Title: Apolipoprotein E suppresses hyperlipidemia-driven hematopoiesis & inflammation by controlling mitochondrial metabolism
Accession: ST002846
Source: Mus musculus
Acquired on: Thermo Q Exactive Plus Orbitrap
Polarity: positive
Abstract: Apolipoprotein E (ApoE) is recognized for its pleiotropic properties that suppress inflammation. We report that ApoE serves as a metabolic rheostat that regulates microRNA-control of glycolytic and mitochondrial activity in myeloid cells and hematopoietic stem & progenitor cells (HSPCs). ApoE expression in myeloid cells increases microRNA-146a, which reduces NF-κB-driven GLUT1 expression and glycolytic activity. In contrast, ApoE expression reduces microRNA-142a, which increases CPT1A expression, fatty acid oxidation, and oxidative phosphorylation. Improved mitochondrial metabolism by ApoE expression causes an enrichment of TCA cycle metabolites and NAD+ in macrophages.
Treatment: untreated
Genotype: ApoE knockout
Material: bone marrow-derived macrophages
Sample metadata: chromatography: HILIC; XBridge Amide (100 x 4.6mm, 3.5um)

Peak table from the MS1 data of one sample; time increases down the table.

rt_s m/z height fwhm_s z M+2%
764 256.007 8.2e5 10 - -
764 253.970 4.5e5 10 - -
764 277.989 1.3e5 12 - -
764 221.003 1.0e5 10 - -
764 293.963 6.8e4 10 - -
764 257.198 5.8e4 7 - -
764 259.978 4.7e4 8 - -
764 332.002 3.9e4 7 - -
764 339.989 3.9e4 7 - -
764 250.178 3.8e4 125 - -
765 367.077 1.2e5 8 - -
765 313.965 8.3e4 10 - -
765 393.209 6.0e4 142 - -
765 353.984 5.8e4 10 - -
765 187.155 3.7e4 7 - -
765 329.939 3.6e4 7 - -
767 247.167 7.8e5 233 - -
767 389.059 7.6e4 8 - -
767 84.057 6.3e4 12 - -
769 202.969 1.1e6 57 - -
769 268.998 1.0e6 26 1 -
769 584.089 9.3e5 12 1 4
769 589.044 3.3e5 12 1 -
769 219.050 2.1e5 16 - -
769 193.998 1.9e5 16 - -
769 405.009 1.6e5 12 - -
769 422.036 1.5e5 14 - -
769 611.025 1.3e5 12 - -
769 164.930 1.2e5 28 - -
769 633.007 5.9e4 12 - -
769 605.018 5.8e4 12 - -
769 134.966 5.5e4 24 - -
769 326.108 5.1e4 12 - -
769 104.008 3.4e4 17 - -
771 200.006 4.8e5 14 - -
771 221.988 9.8e4 14 - -
771 237.962 3.9e4 10 - -
772 291.082 2.3e5 10 - -
772 331.045 1.6e5 10 - -
772 215.980 1.3e5 17 - -
772 313.064 8.9e4 9 - -
772 391.066 7.3e4 9 - -
772 162.951 6.2e4 21 - -
772 353.027 5.3e4 9 - -
772 366.975 4.7e4 23 - -
772 425.139 3.3e4 9 - -
774 222.005 6.9e5 137 - -
774 324.059 4.8e5 12 1 -
774 80.948 3.4e5 33 - -
774 247.004 1.7e5 90 - -
774 344.984 1.4e5 23 - -
774 346.041 1.2e5 14 - -
774 351.001 1.1e5 26 - -
774 106.972 1.1e5 29 - -
774 115.070 9.8e4 62 - -
774 183.975 9.1e4 31 - -
774 251.032 7.5e4 28 - -
774 315.067 7.4e4 9 - -
774 206.988 6.1e4 14 - -
774 300.946 4.8e4 54 - -
774 368.023 4.5e4 10 - -
774 360.958 3.5e4 63 - -
776 262.982 3.0e5 31 - -
776 218.943 1.4e5 85 - -
776 226.988 1.1e5 21 - -
776 122.945 6.3e4 111 - -
776 426.987 4.6e4 19 - -
776 147.998 4.5e4 73 - -
776 180.987 4.2e4 80 - -
776 203.973 4.2e4 52 - -
776 288.992 4.1e4 17 - -
776 292.960 3.8e4 21 - -
776 121.970 3.6e4 62 - -
778 128.954 6.0e5 24 - -
778 284.972 3.1e5 31 - -
778 238.038 8.5e4 10 - -
778 160.901 6.0e4 23 - -
778 180.904 5.7e4 23 - -
778 242.962 5.6e4 23 - -
778 244.954 4.2e4 21 - -
779 241.031 6.4e5 17 1 11
779 144.927 2.9e5 23 - -
779 142.948 2.7e5 28 - -
779 62.982 1.6e5 31 - -
779 278.955 8.6e4 130 - -
779 263.013 6.5e4 19 - -
779 304.008 5.7e4 33 - -
779 284.995 5.7e4 10 - -
779 219.134 5.6e4 14 - -
779 279.686 5.0e4 29 - -
779 329.007 4.5e4 24 - -
779 123.972 3.6e4 83 - -
781 158.922 1.0e5 28 - -
783 749.280 4.9e4 17 - -
783 469.328 3.9e4 71 - -
785 142.019 1.3e5 19 - -
785 631.148 1.2e5 9 - -
785 364.065 1.0e5 14 - -
785 498.219 3.6e4 7 - -
786 439.155 6.7e4 10 - -
